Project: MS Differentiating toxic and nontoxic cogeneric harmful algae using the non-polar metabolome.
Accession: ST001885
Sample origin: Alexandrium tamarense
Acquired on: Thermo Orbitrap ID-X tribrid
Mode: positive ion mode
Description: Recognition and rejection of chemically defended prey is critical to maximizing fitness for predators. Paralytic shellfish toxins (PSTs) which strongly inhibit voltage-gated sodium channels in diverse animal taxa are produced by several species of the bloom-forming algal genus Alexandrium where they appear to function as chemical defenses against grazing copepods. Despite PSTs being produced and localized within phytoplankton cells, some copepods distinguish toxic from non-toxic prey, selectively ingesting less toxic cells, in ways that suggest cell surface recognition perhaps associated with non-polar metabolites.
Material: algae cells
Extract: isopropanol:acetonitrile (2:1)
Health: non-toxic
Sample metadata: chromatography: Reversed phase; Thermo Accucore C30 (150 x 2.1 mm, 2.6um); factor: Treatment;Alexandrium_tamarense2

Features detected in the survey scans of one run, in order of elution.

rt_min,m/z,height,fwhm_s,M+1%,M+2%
2.36,567.462,7.8e5,10,-,-
2.36,887.480,7.7e5,2,-,-
2.36,633.434,6.9e5,7,-,-
2.37,924.656,2.2e6,3,83,-
2.37,510.488,2.2e6,5,32,-
2.37,668.474,1.3e6,4,-,-
2.37,493.425,1.2e6,12,-,-
2.37,740.568,1.0e6,26,50,-
2.37,848.588,9.4e5,6,-,-
2.37,836.587,6.8e5,4,-,-
2.37,405.373,6.6e5,13,-,-
2.38,496.421,4.8e6,3,-,-
2.38,912.620,4.3e6,3,65,25
2.38,501.376,2.8e6,3,-,-
2.38,524.504,2.1e6,3,36,-
2.38,612.520,1.7e6,30,-,-
2.38,570.379,1.6e6,3,46,-
2.38,776.510,8.5e5,4,-,-
2.38,738.588,7.3e5,36,-,-
2.38,826.511,7.1e5,6,-,-
2.39,381.336,3.8e6,3,29,-
2.39,440.410,3.5e6,4,30,-
2.39,411.347,3.2e6,6,22,-
2.39,570.473,2.3e6,22,-,-
2.39,846.573,2.3e6,13,71,-
2.39,844.521,1.7e6,6,57,-
2.39,748.407,1.6e6,3,-,-
2.39,714.536,1.4e6,3,-,-
2.39,577.444,1.2e6,9,-,-
2.39,818.620,8.5e5,3,-,-
2.39,403.318,8.5e5,2,-,-
2.39,615.463,7.6e5,26,-,-
2.40,475.376,4.3e6,4,25,-
2.40,457.350,4.2e6,3,-,-
2.40,452.395,3.4e6,3,-,-
2.40,848.588,2.0e6,4,42,-
2.40,575.428,1.7e6,7,35,-
2.40,531.402,1.6e6,9,43,-
2.40,589.444,1.6e6,8,59,-
2.40,505.387,1.4e6,7,-,-
2.40,437.399,1.3e6,8,-,-
2.40,435.383,1.3e6,6,-,-
2.40,495.441,1.3e6,6,-,-
2.40,670.510,1.2e6,3,-,-
2.40,533.381,1.2e6,10,-,-
2.40,477.392,1.1e6,4,-,-
2.40,603.460,1.1e6,6,-,-
2.40,631.455,1.1e6,7,-,-
2.40,325.310,1.0e6,11,-,-
2.40,615.366,9.6e5,3,-,-
2.40,610.410,9.5e5,2,-,-
2.40,633.470,9.5e5,8,-,-
2.40,605.439,9.1e5,11,-,-
2.40,375.326,8.7e5,5,-,-
2.40,519.366,8.1e5,4,-,-
2.40,617.439,8.1e5,11,-,-
2.40,719.507,7.6e5,10,-,-
2.40,573.450,7.6e5,10,-,-
2.40,677.497,7.6e5,8,-,-
2.40,719.492,7.4e5,2,-,-
2.40,635.450,7.2e5,7,-,-
2.40,463.340,6.8e5,3,-,-
2.40,879.602,6.6e5,6,-,-
2.41,433.329,3.1e6,3,30,-
2.41,864.584,2.1e6,8,60,-
2.41,685.578,1.9e6,3,-,-
2.41,353.266,1.8e6,3,-,-
2.41,340.394,1.6e6,3,-,-
2.41,489.391,1.6e6,4,-,-
2.41,445.365,1.3e6,3,-,-
2.41,533.418,1.3e6,6,-,-
2.41,374.307,1.1e6,3,-,-
2.41,491.371,1.0e6,6,-,-
2.41,517.423,9.9e5,4,-,-
2.41,815.527,9.5e5,3,51,-
2.41,619.455,8.9e5,8,-,-
2.41,714.515,7.9e5,3,-,-
2.41,601.444,7.8e5,8,-,-
2.41,525.451,7.0e5,12,-,-
2.42,674.463,4.5e6,3,57,11
2.42,690.533,3.6e6,3,-,-
2.42,846.536,3.3e6,4,50,15
2.42,413.324,3.3e6,3,-,-
2.42,679.418,2.7e6,3,35,-
2.42,708.543,1.8e6,4,-,-
2.42,561.413,1.6e6,6,-,-
2.42,631.439,1.6e6,3,-,-
2.42,517.386,1.5e6,4,-,-
2.42,447.345,1.5e6,5,-,-
2.42,451.378,1.5e6,22,-,-
2.42,545.418,1.5e6,5,-,-
2.42,519.402,1.5e6,6,42,-
2.42,547.433,1.5e6,4,37,-
2.42,703.588,1.5e6,3,-,-
2.42,313.274,1.4e6,7,-,-
2.42,473.360,1.4e6,3,-,-
2.42,331.284,1.3e6,4,-,-
2.42,828.526,1.2e6,6,44,-
2.42,591.460,1.2e6,4,-,-
2.42,705.491,1.1e6,3,-,-
2.42,617.475,1.0e6,11,-,-
2.42,591.423,9.6e5,9,-,-
2.42,291.232,9.6e5,3,-,-
2.42,523.436,9.3e5,19,-,-
2.42,878.578,9.0e5,5,70,-
2.42,549.413,8.8e5,3,-,-
2.42,774.594,8.6e5,2,-,-
2.42,784.578,8.5e5,3,-,-
2.42,675.517,8.4e5,7,-,-
2.42,594.404,8.4e5,2,-,-
2.42,717.528,8.4e5,6,-,-
2.42,661.465,8.3e5,9,-,-
2.42,577.408,8.1e5,11,-,-
2.42,612.447,8.0e5,3,-,-
2.42,463.376,7.5e5,7,-,-
2.42,348.311,7.5e5,2,-,-
2.42,675.481,7.4e5,11,-,-
2.42,717.491,7.2e5,7,-,-
2.42,563.428,7.1e5,9,-,-
2.42,559.397,7.0e5,8,-,-
2.42,605.476,7.0e5,6,-,-
2.42,589.408,6.8e5,4,-,-
2.43,408.368,2.4e6,3,24,-
2.43,626.484,1.8e6,3,-,-
2.43,902.614,1.7e6,8,71,-
2.43,822.535,1.7e6,3,46,-
2.43,660.424,1.7e6,3,62,-
2.43,559.433,1.6e6,5,39,-
2.43,408.308,1.3e6,3,-,-
2.43,507.441,1.3e6,8,-,-
2.43,561.449,1.2e6,6,-,-
2.43,730.568,1.2e6,3,-,-
2.43,833.482,9.1e5,4,-,-
2.43,391.342,8.9e5,3,-,-
2.43,738.552,8.6e5,4,-,-
2.43,647.486,8.4e5,11,-,-
2.43,659.487,8.3e5,12,-,-
2.43,338.342,8.1e5,13,-,-
2.43,515.407,7.6e5,4,-,-
2.43,689.497,7.2e5,5,-,-
2.43,703.512,7.2e5,8,-,-
2.44,654.437,1.7e6,5,58,-
2.44,572.489,8.3e5,18,-,-
2.44,778.502,2.7e6,2,50,25
2.44,717.545,2.5e6,4,41,-
2.44,572.395,2.3e6,3,39,-
2.44,628.195,1.9e6,3,-,-
2.44,582.458,1.9e6,3,-,-
2.44,686.542,1.8e6,3,-,-
2.44,587.413,1.5e6,3,-,-
2.44,900.599,1.5e6,4,63,-
2.44,712.590,1.4e6,4,65,34
2.44,412.379,1.2e6,4,-,-
2.44,812.589,1.2e6,3,-,-
2.44,626.536,1.1e6,19,-,-
2.44,745.508,1.0e6,4,-,-
2.44,659.392,9.5e5,3,-,-
2.44,511.436,9.1e5,17,-,-
2.44,978.579,8.5e5,7,88,-
2.44,545.386,7.9e5,8,-,-
2.44,537.451,7.3e5,20,-,-
2.44,369.298,7.2e5,2,-,-
2.45,937.557,4.1e6,3,57,30
2.45,395.352,3.0e6,4,31,-
2.45,740.552,1.3e6,4,-,-
2.45,347.316,1.3e6,3,-,-
2.45,364.342,1.2e6,3,-,-
2.45,829.543,1.2e6,3,65,-
2.45,543.387,1.1e6,3,-,-
2.45,802.583,8.4e5,7,69,-
2.46,583.364,3.4e6,8,-,-
2.46,818.578,2.8e6,6,58,-
2.46,481.425,2.7e6,7,43,-
2.46,642.515,2.4e6,3,37,-
2.46,503.407,2.2e6,6,37,-
2.46,719.450,1.8e6,3,41,-
2.46,798.573,1.6e6,4,54,46
2.46,538.431,1.4e6,3,-,-
2.46,467.409,1.3e6,13,-,-
2.46,682.562,1.1e6,26,-,-
2.46,710.593,8.1e5,27,-,-
2.46,363.253,7.2e5,3,-,-
2.46,684.578,6.7e5,23,-,-
2.47,498.452,4.2e6,7,36,-
2.47,681.434,2.4e6,3,41,-
2.47,714.494,2.3e6,4,52,-
2.47,568.530,1.8e6,7,-,-
2.47,746.521,1.8e6,4,65,-
2.47,554.514,1.5e6,8,42,-
2.47,610.541,1.5e6,11,-,-
2.47,608.473,1.2e6,2,-,-
2.47,619.418,1.2e6,3,-,-
2.47,670.562,1.1e6,12,-,-
2.47,339.326,1.1e6,4,-,-
2.47,612.556,8.0e5,12,-,-
2.47,513.471,7.2e5,9,-,-
2.47,604.458,7.0e5,10,-,-
2.47,960.633,6.7e5,2,-,-
2.48,664.478,4.4e6,4,47,-
2.48,598.489,3.5e6,3,33,-
2.48,526.483,3.0e6,9,33,-
2.48,746.557,2.7e6,3,46,-
2.48,704.510,2.4e6,3,47,-
2.48,696.526,2.3e6,3,32,-
2.48,742.526,2.0e6,3,48,-
2.48,760.573,1.7e6,3,55,-
2.48,494.405,1.4e6,3,-,-
2.48,597.528,9.6e5,8,-,-
2.48,582.546,9.4e5,6,38,-
2.48,594.546,9.3e5,9,-,-
2.48,594.509,8.7e5,7,-,-
2.48,668.583,8.5e5,24,-,-
2.48,580.530,7.9e5,15,-,-
2.48,598.541,7.3e5,11,-,-
2.48,603.445,7.2e5,2,-,-
2.48,564.447,7.0e5,3,-,-
2.48,866.578,6.7e5,3,-,-
2.48,636.556,6.7e5,11,-,-
2.48,724.609,6.7e5,25,-,-
2.49,888.599,3.6e6,7,71,22
2.49,656.452,2.4e6,5,44,-
2.49,902.395,1.1e6,3,39,-
2.49,638.442,1.0e6,10,57,-
2.49,409.452,9.8e5,3,-,-
2.49,636.426,9.5e5,5,54,-
2.49,454.426,8.2e5,16,-,-
2.49,910.556,8.2e5,3,-,-
2.49,770.557,7.4e5,4,-,-
2.50,804.562,4.2e6,5,49,16
2.50,886.583,3.4e6,5,62,-
2.50,700.479,2.8e6,3,43,-
2.50,606.440,1.9e6,8,35,-
2.50,715.460,1.7e6,3,43,-
2.50,713.462,1.5e6,4,-,-
2.50,760.536,1.4e6,4,-,-
2.50,862.604,8.3e5,10,-,-
2.50,485.439,8.3e5,5,-,-
2.50,569.533,7.0e5,8,-,-
2.51,554.463,3.1e6,4,37,-
2.51,788.568,2.2e6,6,-,-
2.51,843.595,9.8e5,4,-,-
2.51,435.420,7.4e5,5,-,-
2.51,551.467,6.8e5,21,-,-
2.52,512.467,2.6e6,6,-,-
2.52,425.363,2.4e6,8,-,-
2.52,652.500,1.8e6,3,37,-
2.52,496.473,1.6e6,10,34,-
2.52,409.329,1.1e6,3,-,-
2.52,580.424,9.9e5,8,-,-
2.52,228.196,7.3e5,12,-,-
2.52,605.420,7.0e5,8,-,-
2.52,538.519,7.0e5,8,-,-
2.53,510.436,4.8e6,3,28,-
2.53,568.494,2.3e6,10,31,-
2.53,786.552,2.0e6,5,63,-
2.53,624.556,1.7e6,10,-,-
2.53,640.551,1.5e6,15,40,-
2.53,638.572,1.3e6,9,46,-
2.53,317.248,1.3e6,3,-,-
2.53,648.487,1.2e6,7,36,-
2.53,640.457,1.1e6,11,40,-
2.53,652.551,9.5e5,23,-,-
2.53,431.384,8.3e5,9,-,-
2.53,451.415,7.5e5,15,-,-
2.54,652.588,8.1e5,8,46,-
2.55,466.410,4.0e6,3,25,13
2.55,934.617,2.0e6,3,63,27
2.55,566.514,1.3e6,11,-,-
2.55,483.347,7.5e5,4,-,-
2.55,728.510,3.3e6,3,50,-
2.55,917.591,2.2e6,3,60,31
2.55,962.649,1.4e6,3,53,103
2.55,514.483,8.1e5,4,-,-
2.56,658.468,1.4e6,4,47,-
2.56,584.525,1.3e6,13,41,-
2.56,830.578,1.2e6,17,-,-
2.56,666.567,7.9e5,14,-,-
2.57,730.526,1.1e6,2,-,-
2.57,654.567,1.0e6,16,-,-
2.57,714.446,1.0e6,4,42,-
2.57,834.609,7.1e5,3,-,-
2.57,427.339,6.9e5,2,-,-
2.58,422.384,2.9e6,4,22,-
2.58,702.494,1.8e6,4,50,-
2.58,700.455,7.3e5,3,53,-
2.59,951.508,3.2e6,3,60,-
2.59,682.468,1.0e6,7,58,-
2.59,405.357,8.4e5,4,-,-
2.60,776.462,4.6e6,3,37,-
2.60,556.494,1.2e6,10,39,-
2.60,1006.610,1.2e6,6,55,-
2.60,486.452,1.1e6,6,33,-
2.60,482.420,1.1e6,3,-,-
2.60,440.446,9.6e5,4,-,-
2.60,816.526,9.1e5,6,65,-
2.60,539.486,7.9e5,7,-,-
2.60,652.479,7.1e5,7,-,-
2.61,412.415,4.2e6,4,21,-
2.61,378.358,3.4e6,3,-,-
2.61,361.331,2.4e6,3,18,-
2.61,678.494,2.4e6,4,36,-
2.61,293.248,1.3e6,3,-,-
2.61,564.447,1.1e6,3,-,-
2.61,465.394,1.1e6,3,-,-
2.61,546.437,1.0e6,4,-,-
2.61,353.341,9.6e5,4,-,-
2.61,393.373,8.5e5,6,-,-
2.62,776.439,2.7e6,3,37,35
2.62,767.509,1.5e6,3,51,100
2.62,436.342,1.1e6,4,-,-
2.62,726.494,9.9e5,5,52,-
2.63,826.532,6.7e5,4,-,-
2.64,843.558,4.9e6,3,48,13
2.64,482.457,4.7e6,3,34,-
2.64,465.430,4.6e6,3,33,-
2.64,413.266,4.1e6,3,30,-
2.64,442.473,3.3e6,3,32,-
2.64,463.415,1.9e6,4,29,-
2.64,510.488,1.8e6,10,-,-
2.64,744.541,1.6e6,3,55,-
2.64,552.535,1.6e6,3,39,-
2.64,826.604,1.5e6,3,52,-
2.64,683.450,1.3e6,3,-,-
2.64,805.776,1.3e6,2,-,-
2.64,806.534,1.1e6,2,80,-
2.64,735.734,1.0e6,3,-,-
2.64,284.295,1.0e6,3,-,-
2.64,566.551,9.9e5,3,-,-
2.64,385.390,9.5e5,3,-,-
2.64,417.370,9.5e5,3,-,-
2.64,342.350,8.4e5,4,-,-
2.64,545.454,7.6e5,4,-,-
2.64,447.420,7.1e5,6,-,-
2.64,487.412,7.1e5,3,-,-
2.64,559.433,7.0e5,3,-,-
2.65,704.510,4.3e6,3,44,-
2.65,363.335,3.8e6,3,16,-
2.65,409.368,3.1e6,2,30,-
2.65,992.682,2.8e6,3,60,19
2.65,936.569,2.6e6,3,65,19
2.65,393.298,2.3e6,2,-,-
2.65,343.263,2.0e6,3,-,-
2.65,461.360,1.8e6,3,-,-
2.65,517.423,1.8e6,3,-,-
2.65,657.497,1.4e6,4,-,-
2.65,854.636,1.1e6,2,-,-
2.65,702.214,1.1e6,2,-,-
2.65,426.394,1.1e6,3,-,-
2.65,498.379,1.1e6,4,-,-
2.65,561.449,9.6e5,3,-,-
2.65,447.381,9.0e5,4,-,-
2.65,317.305,8.6e5,2,-,-
2.65,631.491,8.4e5,4,-,-
2.65,568.478,8.0e5,2,-,-
2.65,547.434,8.0e5,4,-,-
2.65,455.334,7.9e5,2,-,-
2.65,659.494,7.7e5,3,-,-
2.65,537.488,7.6e5,6,-,-
2.65,626.463,7.1e5,4,-,-
2.65,768.584,7.1e5,5,-,-
2.65,709.465,6.8e5,2,-,-
2.65,633.507,6.6e5,3,-,-
2.66,495.441,2.3e6,8,31,-
2.66,439.378,2.1e6,3,40,-
2.66,868.570,1.5e6,6,66,52
2.66,668.488,1.2e6,2,38,-
2.66,880.594,1.2e6,3,57,52
2.66,755.521,1.1e6,3,53,-
2.66,360.290,1.1e6,3,-,-
2.66,703.680,1.0e6,2,-,-
2.66,689.439,7.5e5,7,-,-
2.66,684.484,1.8e6,8,59,-
2.66,812.604,1.3e6,5,64,-
2.66,607.436,1.2e6,4,41,-
2.66,922.560,1.1e6,4,70,-
2.66,1885.061,8.6e5,4,65,-
2.66,1032.662,8.3e5,3,-,-
2.66,831.582,7.2e5,7,-,-
2.67,976.599,1.7e6,4,57,-
2.67,798.588,1.6e6,6,60,-
2.67,875.584,1.0e6,3,-,-
2.67,806.578,9.2e5,3,-,-
2.67,740.462,8.9e5,3,-,-
2.67,1879.605,8.3e5,3,-,-
2.67,822.529,7.4e5,6,-,-
2.68,633.434,2.9e6,4,41,-
2.68,788.568,2.3e6,4,58,25
2.68,593.441,1.7e6,3,-,-
2.68,666.473,1.1e6,8,50,-
2.68,756.541,1.1e6,5,71,-
2.68,561.415,9.3e5,4,-,-
2.68,1709.012,6.7e5,3,98,-
2.69,708.484,3.4e6,7,35,11
2.69,766.583,1.7e6,4,45,-
2.69,580.424,1.3e6,4,-,-
2.69,173.448,1.1e6,4,-,-
2.69,535.472,7.3e5,15,-,-
2.69,880.539,7.2e5,2,-,-
2.70,830.614,4.4e6,9,50,13
2.70,828.599,3.8e6,5,56,-
